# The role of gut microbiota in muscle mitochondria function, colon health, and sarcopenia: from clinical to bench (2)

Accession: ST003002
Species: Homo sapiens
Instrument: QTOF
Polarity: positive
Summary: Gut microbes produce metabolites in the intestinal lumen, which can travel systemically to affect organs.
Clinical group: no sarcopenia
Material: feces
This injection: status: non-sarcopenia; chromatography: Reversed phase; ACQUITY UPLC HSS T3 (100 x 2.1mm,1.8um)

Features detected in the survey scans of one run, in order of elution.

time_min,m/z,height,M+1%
0.80,136.940,1.2e3,-
0.80,426.060,5.4e2,-
0.81,326.085,1.1e3,-
0.81,310.110,5.1e2,-
0.81,249.217,4.8e2,-
0.81,222.020,9.2e2,-
0.82,265.112,9.6e2,-
0.82,396.205,8.6e2,-
0.82,244.081,8.0e2,-
0.82,137.070,7.7e2,-
0.82,260.053,6.8e2,-
0.82,107.127,4.9e2,-
0.82,116.107,4.0e2,-
0.83,114.091,1.2e3,-
0.83,123.055,1.1e3,-
0.83,263.206,9.7e2,-
0.83,117.055,7.0e2,-
0.83,162.112,5.9e2,-
0.84,55.055,9.7e2,-
0.84,246.182,7.2e2,-
0.84,347.094,6.5e2,-
0.84,148.061,5.4e2,-
0.84,84.045,4.2e2,-
0.85,128.107,8.3e2,-
0.85,296.083,6.8e2,-
0.86,363.068,1.2e3,-
0.86,122.071,7.2e2,-
0.87,360.079,3.7e2,-
0.88,112.113,1.2e3,-
0.88,184.073,6.2e2,-
0.88,244.017,5.4e2,-
0.88,102.000,4.1e2,-
0.88,389.017,3.2e2,-
0.89,317.040,9.1e2,-
0.89,448.133,7.2e2,43
0.89,545.032,6.1e2,-
0.89,326.084,5.4e2,-
0.89,75.981,4.5e2,-
0.89,404.993,4.1e2,-
0.89,309.011,3.7e2,-
0.90,539.025,1.2e3,43
0.90,523.048,1.1e3,48
0.90,116.978,1.1e3,-
0.90,226.010,9.8e2,-
0.90,227.008,9.1e2,-
0.90,445.034,9.1e2,45
0.90,476.989,7.4e2,-
0.90,242.986,6.8e2,-
0.90,403.022,5.5e2,-
0.90,91.504,5.1e2,-
0.90,527.040,3.1e2,-
0.90,245.234,2.8e2,-
0.91,210.157,8.3e2,-
0.91,338.967,7.6e2,-
0.91,245.013,5.2e2,-
0.91,103.123,5.2e2,-
0.91,85.077,5.2e2,-
0.91,543.014,5.1e2,-
0.91,124.025,4.5e2,-
0.91,119.002,4.4e2,-
0.91,274.967,4.0e2,-
0.91,414.988,3.6e2,-
0.91,171.149,1.2e3,-
0.91,228.108,8.5e2,-
0.91,416.979,8.0e2,-
0.91,130.513,7.1e2,-
0.91,102.970,6.1e2,-
0.91,515.230,4.7e2,-
0.91,89.108,4.7e2,-
0.91,308.016,4.5e2,-
0.91,131.010,4.2e2,-
0.91,310.111,3.5e2,-
0.91,309.225,3.3e2,-
0.91,278.954,3.2e2,-
0.92,262.980,6.2e2,-
0.92,247.004,5.8e2,-
0.92,359.063,3.9e2,-
0.92,324.988,3.3e2,-
0.93,137.071,9.7e2,-
0.93,73.976,8.3e2,-
0.93,75.481,5.1e2,-
0.93,292.996,4.9e2,-
0.93,127.123,3.6e2,-
0.93,102.999,3.0e2,-
0.93,356.994,2.7e2,-
0.94,214.981,9.6e2,-
0.94,294.992,3.2e2,-
0.95,216.978,4.9e2,-
0.95,73.085,4.2e2,-
0.95,84.959,4.1e2,-
0.95,94.065,3.9e2,-
0.95,367.952,3.4e2,-
0.95,98.993,1.2e3,-
0.95,219.134,5.2e2,-
0.95,243.998,4.4e2,-
0.95,335.991,4.3e2,-
0.95,99.012,4.1e2,-
0.95,236.175,4.0e2,-
0.96,124.040,1.0e3,-
0.96,114.091,9.4e2,-
